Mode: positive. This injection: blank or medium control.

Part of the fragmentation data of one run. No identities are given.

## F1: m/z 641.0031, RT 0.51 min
high (over 33%): 641.002 602.020 540.006 528.420. mid (8 to 33%): 617.970 603.052 531.736 520.005 488.921 411.032 371.960 354.932 288.892 246.923.

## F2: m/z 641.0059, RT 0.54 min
high (over 33%): 641.002 602.029. mid (8 to 33%): 603.015 518.011 511.361 424.006 397.961 339.028 333.036 331.985 289.940 254.914 243.938 224.044.

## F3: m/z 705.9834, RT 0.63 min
high (over 33%): 644.012. mid (8 to 33%): 705.983 685.986 645.015 493.997. low (up to 8%): 646.028 628.144 622.034 516.937 476.846 333.959 300.992 244.923 186.973.

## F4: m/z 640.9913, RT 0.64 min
high (over 33%): 602.019. mid (8 to 33%): 604.032 603.027 602.120 567.459 561.997 551.837 539.949 471.853 453.986 445.101 402.815 258.948 183.000.

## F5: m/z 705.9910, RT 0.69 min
high (over 33%): 644.011. mid (8 to 33%): 645.015. low (up to 8%): 646.826 646.028 637.983 602.008 543.361 528.964 446.882 433.875 382.905 376.957 309.976 283.964.

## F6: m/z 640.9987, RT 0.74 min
high (over 33%): 640.995 602.026. mid (8 to 33%): 622.048 540.004 492.891 426.917 356.996 333.952 330.927 325.014 307.194 290.963 282.068 115.037.

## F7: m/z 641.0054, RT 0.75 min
high (over 33%): 641.005. mid (8 to 33%): 622.032 602.024 582.003 506.787 455.989 352.957 313.938 296.936 295.998 267.930 187.007 149.969 129.058.

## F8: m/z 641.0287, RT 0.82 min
high (over 33%): 621.768 619.971 611.990 603.012 602.026 562.015 556.281 517.456 456.855 439.962 381.361 246.915. mid (8 to 33%): 311.939 274.937.

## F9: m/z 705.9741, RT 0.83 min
high (over 33%): 644.014. mid (8 to 33%): 705.978 646.024 645.012 602.016. low (up to 8%): 685.953 637.938 622.022 592.381 514.846 506.554 393.968 386.024 315.189.

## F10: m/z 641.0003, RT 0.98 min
high (over 33%): 641.001. mid (8 to 33%): 638.025 637.974 602.059 602.017 566.461 509.061 479.446 434.818 433.020 285.950 173.967. low (up to 8%): 541.013 192.876.

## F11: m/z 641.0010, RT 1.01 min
high (over 33%): 641.001 602.031. mid (8 to 33%): 622.063 571.827 542.005 533.893 523.313 489.317 471.919 346.031 309.017 248.920 229.000 213.922.

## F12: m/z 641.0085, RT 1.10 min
high (over 33%): 641.000. mid (8 to 33%): 621.986 619.966 602.058 602.027 579.927 551.659 499.110 456.919 358.871 334.954 331.219 232.010 204.974.

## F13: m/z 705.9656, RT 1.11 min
high (over 33%): 644.009. mid (8 to 33%): 641.011. low (up to 8%): 685.959 651.994 645.022 644.924 622.032 603.026 602.028 519.322 516.412 473.428 458.954 84.083.

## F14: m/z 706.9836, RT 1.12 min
high (over 33%): 644.012. mid (8 to 33%): 706.994 645.011 622.030 602.028 252.164. low (up to 8%): 685.953 642.703 607.208 604.238 566.313 540.016 512.151 490.454.

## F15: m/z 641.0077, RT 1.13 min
high (over 33%): 641.004 602.024. mid (8 to 33%): 603.036 582.024 532.653 457.989 435.996 428.475 367.214 351.970 262.987 250.917 194.976 165.949.

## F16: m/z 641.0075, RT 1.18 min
high (over 33%): 641.006 602.023. mid (8 to 33%): 622.039 565.462 540.018 525.335 518.011 472.954 380.815 363.424 321.930 254.930 245.912 125.984.

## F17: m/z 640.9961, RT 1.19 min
high (over 33%): 640.996. mid (8 to 33%): 582.018 521.001 502.413 475.869 363.906 291.937 185.950. low (up to 8%): 622.034 602.278 556.869 410.959 248.915 246.937.

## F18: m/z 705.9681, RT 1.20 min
high (over 33%): 644.011. mid (8 to 33%): 645.020. low (up to 8%): 662.012 646.003 641.001 562.025 525.370 524.334 456.266 387.898 342.907 331.941 260.944 84.910.

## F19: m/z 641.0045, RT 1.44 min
high (over 33%): 641.000 602.026. mid (8 to 33%): 637.989 578.854 562.005 506.391 434.460 431.958 417.981 386.900 353.981 310.846 301.014 280.982.

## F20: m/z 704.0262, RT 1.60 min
high (over 33%): 644.008. mid (8 to 33%): 645.012. low (up to 8%): 641.001 622.026 603.026 602.025 599.439 597.950 499.017 464.945 414.968 376.927 179.028 86.088.

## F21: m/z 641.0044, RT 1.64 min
high (over 33%): 641.008 602.022. mid (8 to 33%): 637.985 622.033 562.006 540.000 480.905 430.299 369.016 332.925 296.978 271.933 269.995 204.947.

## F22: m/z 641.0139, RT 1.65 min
high (over 33%): 602.036 522.010 521.425 511.428 472.028 256.954. mid (8 to 33%): 633.854 522.984 480.895 423.850 413.960 400.908 360.902 225.940.

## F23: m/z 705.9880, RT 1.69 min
high (over 33%): 644.013. mid (8 to 33%): 645.018 602.022. low (up to 8%): 705.986 677.986 650.009 645.997 643.943 622.047 548.887 420.206 418.858 355.893 191.965.

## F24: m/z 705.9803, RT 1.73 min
high (over 33%): 644.012. mid (8 to 33%): 705.983 645.010 622.028. low (up to 8%): 655.153 643.883 641.000 639.978 602.039 592.856 396.934 349.056 289.934 266.012.

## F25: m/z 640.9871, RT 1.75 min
high (over 33%): 640.994 625.220 602.024 462.486 287.953. mid (8 to 33%): 603.175 561.988 486.953 445.949 415.071 312.954 288.929 105.983 81.034.

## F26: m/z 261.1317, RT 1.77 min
high (over 33%): 261.133. low (up to 8%): 238.034 224.956 145.048.

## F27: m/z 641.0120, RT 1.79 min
high (over 33%): 622.029 602.026 582.044 562.004 540.006. mid (8 to 33%): 539.975 526.460 473.898 453.367 432.885 417.231 401.957 387.828 274.957.

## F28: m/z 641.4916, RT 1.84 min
high (over 33%): 641.499 605.436 603.017 602.040 562.009 540.018 537.994 521.958 518.007 488.426 450.868 403.146 258.962 182.977.

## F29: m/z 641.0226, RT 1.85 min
high (over 33%): 637.968 602.023 518.005 299.913. mid (8 to 33%): 619.941 603.034 602.441 562.008 542.938 540.005 328.883 323.956 284.934 192.007.

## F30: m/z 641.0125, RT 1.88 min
high (over 33%): 641.006 602.018. mid (8 to 33%): 603.051 582.019 562.015 548.347 543.423 491.493 487.824 466.903 369.000 360.008 330.953 328.008.

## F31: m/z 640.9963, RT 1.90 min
high (over 33%): 641.004. mid (8 to 33%): 622.033 602.022 551.498 538.001 521.985 455.875 443.029 404.869 393.967 367.899 354.960 303.943 300.998.

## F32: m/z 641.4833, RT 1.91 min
high (over 33%): 618.977 602.025 586.782 562.873 561.995 555.821 516.869 515.970 498.963 412.967 371.969 243.938 226.976 187.971.

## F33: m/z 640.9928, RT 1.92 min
high (over 33%): 641.001 602.021. mid (8 to 33%): 617.958 604.021 603.011 565.327 523.399 500.005 478.492 472.406 457.990 428.877 421.943 256.011.

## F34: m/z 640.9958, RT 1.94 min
high (over 33%): 641.001 602.014. mid (8 to 33%): 603.020 597.979 582.006 541.819 518.004 509.443 499.212 492.796 486.182 314.878 226.970 165.947.

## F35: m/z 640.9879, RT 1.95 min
high (over 33%): 602.026. mid (8 to 33%): 583.026 582.006 572.428 560.936 547.506 537.615 521.998 497.996 417.462 337.958 319.932 295.828 212.919.

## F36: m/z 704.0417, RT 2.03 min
high (over 33%): 644.013. mid (8 to 33%): 645.021 622.024 561.385 550.388 312.997 288.987. low (up to 8%): 667.844 593.506 497.529 350.866 338.105 272.911 198.922.

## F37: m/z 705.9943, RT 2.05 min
high (over 33%): 644.010. mid (8 to 33%): 645.011 602.024. low (up to 8%): 645.057 610.887 580.956 555.284 529.840 522.167 417.897 397.485 299.020 296.988 283.956.

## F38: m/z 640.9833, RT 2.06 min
high (over 33%): 602.031 431.282. mid (8 to 33%): 617.968 603.017 582.007 546.751 546.106 542.002 488.553 419.969 414.924 353.958 264.928 251.927.

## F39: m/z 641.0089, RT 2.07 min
high (over 33%): 603.062 602.020. mid (8 to 33%): 592.924 582.478 554.365 543.003 530.164 454.962 393.971 370.889 328.003 298.718 228.913 216.919.

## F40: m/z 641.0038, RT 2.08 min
high (over 33%): 641.003 602.018. mid (8 to 33%): 622.032 621.986 584.033 582.022 555.958 528.014 520.275 415.924 384.035 374.884 321.902 150.970.

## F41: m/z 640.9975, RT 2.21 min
high (over 33%): 641.004 602.031. mid (8 to 33%): 622.024 599.967 584.834 577.966 536.559 520.410 504.950 453.968 406.960 288.043 228.912 123.992.

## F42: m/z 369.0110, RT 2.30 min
high (over 33%): 358.007 349.003 348.069 348.004 346.152 338.751 332.938 328.007 301.174 298.693 288.988 260.930 247.939 234.152.

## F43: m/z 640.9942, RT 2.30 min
high (over 33%): 602.027. mid (8 to 33%): 637.969 630.995 604.059 533.927 518.009 499.428 331.948 316.940 269.935 266.936 184.942 128.952 125.991.

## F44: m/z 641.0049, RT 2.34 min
high (over 33%): 641.005 602.021. mid (8 to 33%): 623.044 622.028 594.393 582.018 565.717 500.940 485.908 440.352 412.908 360.878 190.980 143.035.

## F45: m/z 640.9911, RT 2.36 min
high (over 33%): 622.035 617.970 602.026 389.980 320.908 188.968. mid (8 to 33%): 631.011 604.039 577.986 547.054 453.994 377.891 325.040 255.988.

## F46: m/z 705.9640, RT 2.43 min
high (over 33%): 644.010. mid (8 to 33%): 645.022 622.005 321.961. low (up to 8%): 677.990 655.382 650.028 646.028 640.975 622.058 607.907 540.935 462.481 438.962.

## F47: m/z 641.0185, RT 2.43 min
high (over 33%): 602.014. mid (8 to 33%): 623.181 582.010 562.009 560.935 466.505 455.983 453.989 372.430 371.967 301.134 288.944 263.943 243.941.

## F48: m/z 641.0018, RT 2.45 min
high (over 33%): 641.011 602.017. mid (8 to 33%): 614.079 582.015 562.016 540.013 537.995 454.940 422.795 372.040 330.953 327.841 252.989 238.950.

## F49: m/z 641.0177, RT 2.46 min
high (over 33%): 641.012 602.026. mid (8 to 33%): 622.034 603.054 599.972 582.024 542.012 498.865 446.972 424.815 414.939 336.949 242.952 224.911.

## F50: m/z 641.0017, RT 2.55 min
high (over 33%): 641.005 602.026. mid (8 to 33%): 583.762 542.008 540.003 499.997 465.022 307.904 293.952 291.937 284.030 273.918 250.918 123.994.

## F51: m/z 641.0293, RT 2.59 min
high (over 33%): 622.015 602.023 565.455 519.996 501.892 461.528 455.988 423.146 367.434 235.041. mid (8 to 33%): 418.893 415.989 306.907 269.933.

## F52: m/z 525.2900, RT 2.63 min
high (over 33%): 525.291. mid (8 to 33%): 489.944 455.513 440.961 433.493 411.059 352.894 307.123 269.099. low (up to 8%): 505.987 329.016 243.999 222.955 152.989.

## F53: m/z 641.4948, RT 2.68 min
high (over 33%): 602.023. mid (8 to 33%): 641.498 598.817 582.029 581.978 518.002 498.906 452.897 351.994 351.921 263.924 252.061 251.964 187.106.

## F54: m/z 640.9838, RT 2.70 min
high (over 33%): 602.032 601.983. mid (8 to 33%): 603.023 566.202 496.990 486.086 478.699 455.115 372.956 329.952 328.959 296.948 286.956 164.065.

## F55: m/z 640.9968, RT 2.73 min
high (over 33%): 641.005. mid (8 to 33%): 622.021 602.018 595.997 580.809 562.023 470.380 412.004 406.907 398.408 371.978 358.956 267.939 227.006.

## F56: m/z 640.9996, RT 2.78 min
high (over 33%): 640.995 602.015. mid (8 to 33%): 603.010 582.020 562.009 546.884 519.914 500.066 484.357 475.993 331.952 289.945 288.007 266.924.

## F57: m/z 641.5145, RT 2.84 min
high (over 33%): 622.016 602.026. mid (8 to 33%): 618.997 603.051 582.007 562.026 546.814 542.005 540.009 459.983 393.971 371.974 237.998 221.924.

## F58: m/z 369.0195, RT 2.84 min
high (over 33%): 361.883 350.007 348.149 348.006 341.671 338.736 325.385 309.203 290.968 264.947 251.087 229.920 212.911 196.968.

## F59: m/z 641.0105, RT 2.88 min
high (over 33%): 641.001. mid (8 to 33%): 622.037 603.023 602.025 467.015 455.990 332.974. low (up to 8%): 617.964 517.998 499.010 393.966 326.168 243.991 242.932.

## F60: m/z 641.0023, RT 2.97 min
high (over 33%): 640.995 602.028. mid (8 to 33%): 562.024 554.902 542.019 540.016 506.280 502.469 435.987 376.045 314.913 250.933 240.050 213.921.

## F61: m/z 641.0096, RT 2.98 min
high (over 33%): 622.053 602.028 575.467 567.010 541.023 477.982 462.457 435.972 405.936 403.874 393.965 224.937 208.970 196.053.

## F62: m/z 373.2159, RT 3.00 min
high (over 33%): 358.010 354.008 353.790 349.012 348.746 348.002 339.008 337.995 328.871 307.995 297.989 269.146 247.931 210.122.

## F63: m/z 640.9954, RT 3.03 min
high (over 33%): 641.004 602.011 558.867 481.964. mid (8 to 33%): 622.038 518.006 458.966 435.840 402.813 370.357 271.940 269.082 263.991 175.038.

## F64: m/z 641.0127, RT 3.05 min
high (over 33%): 637.955 622.029 607.000 602.994 602.030 557.034 549.426 508.608 331.956 311.952 293.840 210.895 206.971 180.972.

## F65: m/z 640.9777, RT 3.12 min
high (over 33%): 632.527 605.120 602.018 599.058 597.271 591.845 518.023 506.941 499.261 439.986 293.994 292.986 251.924 228.907.

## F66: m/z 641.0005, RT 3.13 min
high (over 33%): 641.002 602.025. mid (8 to 33%): 622.038 555.023 538.008 517.995 514.351 437.975 404.036 395.899 304.927 299.875 276.066 240.976.

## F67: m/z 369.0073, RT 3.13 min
high (over 33%): 360.015 352.959 349.000 347.716 329.988 298.116 296.930 279.071 271.919 245.965 245.939 232.971 213.904 99.986.

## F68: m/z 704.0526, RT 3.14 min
high (over 33%): 644.008. mid (8 to 33%): 697.999 645.008 622.022 604.972 602.025 557.836 541.879 478.435 453.892 362.796 360.922 337.414 190.936.

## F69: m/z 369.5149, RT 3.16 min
high (over 33%): 358.008 349.004 251.035. mid (8 to 33%): 356.440 355.953 352.333 338.005 291.992 288.696 277.164 251.928 243.938 212.917 208.939.

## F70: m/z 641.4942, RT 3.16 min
high (over 33%): 602.027. mid (8 to 33%): 641.497 639.988 595.470 591.919 582.061 562.452 536.908 521.986 423.467 326.712 285.102 246.028 221.022.

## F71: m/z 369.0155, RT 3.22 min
high (over 33%): 360.009 355.966 349.013 338.741 335.039 325.127 320.991 297.998 253.938 247.916 233.996 230.926 175.059 167.941.

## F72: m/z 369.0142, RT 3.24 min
high (over 33%): 360.012 358.008 356.174 348.998 339.018 333.042 321.129 289.989 271.097 247.933 188.970 182.968 123.072 120.979.

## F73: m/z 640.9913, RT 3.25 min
high (over 33%): 637.349 630.989 603.047 602.028 542.948 529.823 518.982 435.993 288.925 256.994. mid (8 to 33%): 583.033 463.764 393.958 252.964.

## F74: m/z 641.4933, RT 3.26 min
high (over 33%): 641.484 622.023 615.050 603.029 602.065 602.010 550.810 527.958 455.978 438.035 387.937. mid (8 to 33%): 509.956 311.942 293.982.

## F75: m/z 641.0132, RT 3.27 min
high (over 33%): 617.969 602.021 601.979 581.526 579.188 564.897 541.247 540.015 263.008. mid (8 to 33%): 622.059 512.007 331.955 291.948 289.938.

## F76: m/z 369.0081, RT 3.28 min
high (over 33%): 358.014 355.959 349.008 329.731 288.707 249.041 243.935 209.042 208.918 175.012 132.054. mid (8 to 33%): 287.036 285.931 220.994.

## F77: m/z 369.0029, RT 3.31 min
high (over 33%): 348.730 348.003 343.911 339.006 305.924 288.992 285.969 245.938 243.944 229.924 219.932 212.920 193.134 118.982.

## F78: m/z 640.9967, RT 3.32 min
high (over 33%): 640.997. mid (8 to 33%): 622.024 603.022 602.025 601.982 530.037 525.343 521.996 518.778 517.998 437.980 415.978 413.975 319.038.

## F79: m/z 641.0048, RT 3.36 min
high (over 33%): 640.999 622.032 602.024. mid (8 to 33%): 550.437 530.428 529.910 499.535 485.472 455.992 435.882 332.932 274.925 182.967 138.997.

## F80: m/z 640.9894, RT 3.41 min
high (over 33%): 602.025. mid (8 to 33%): 603.032 579.015 534.939 531.306 501.476 466.093 465.898 406.025 363.045 271.906 241.968 210.955 176.916.

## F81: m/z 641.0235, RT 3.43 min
high (over 33%): 602.025 492.960 334.864 317.155 218.945 198.063. mid (8 to 33%): 638.159 563.009 538.887 525.484 497.983 454.988 236.989 229.915.

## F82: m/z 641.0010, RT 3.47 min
high (over 33%): 641.002 602.027. mid (8 to 33%): 603.029 601.991 564.476 540.002 539.569 519.008 479.493 423.068 332.946 311.942 294.117 284.044.

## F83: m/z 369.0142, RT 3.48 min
high (over 33%): 367.137 358.021 352.909 332.018 308.709 305.019 291.008 288.920 243.923 235.972 230.994 199.025 157.000 113.064.

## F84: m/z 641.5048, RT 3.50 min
high (over 33%): 641.504 602.021. mid (8 to 33%): 566.489 540.946 520.023 479.962 471.982 395.965 313.870 296.968 249.061 215.036 191.031 113.036.

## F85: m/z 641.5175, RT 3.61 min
high (over 33%): 602.019 468.909 461.966 330.865 229.881 191.030. mid (8 to 33%): 603.042 582.011 538.017 537.126 464.950 455.981 207.955 155.032.

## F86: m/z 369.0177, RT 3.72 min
high (over 33%): 369.022 351.208 348.998 339.245 339.000 331.227 309.963 307.989 303.075 298.150 298.074 272.948 201.034 166.912.

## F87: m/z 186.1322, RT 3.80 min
high (over 33%): 163.116. mid (8 to 33%): 186.132 181.127 151.072 146.105 145.100 127.093 89.047 75.023. low (up to 8%): 180.016 158.008 121.067 93.037 77.005.

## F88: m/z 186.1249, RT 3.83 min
high (over 33%): 181.125 163.117. mid (8 to 33%): 145.104 144.993 107.051 84.960. low (up to 8%): 183.018 175.053 165.109 163.002 143.993 128.951 99.065 95.011.

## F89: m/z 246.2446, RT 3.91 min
high (over 33%): 246.243. mid (8 to 33%): 189.014. low (up to 8%): 244.010 227.102 214.987 176.939 163.142 99.008 89.080.

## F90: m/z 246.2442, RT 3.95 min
high (over 33%): 246.243. mid (8 to 33%): 228.235. low (up to 8%): 229.235 202.215 195.013 189.041 182.989 165.005 152.025 150.993 89.078.

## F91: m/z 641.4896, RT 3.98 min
high (over 33%): 602.032 536.936. mid (8 to 33%): 641.498 593.005 575.058 534.018 491.944 458.019 379.027 368.824 283.949 257.039 230.933 183.953.
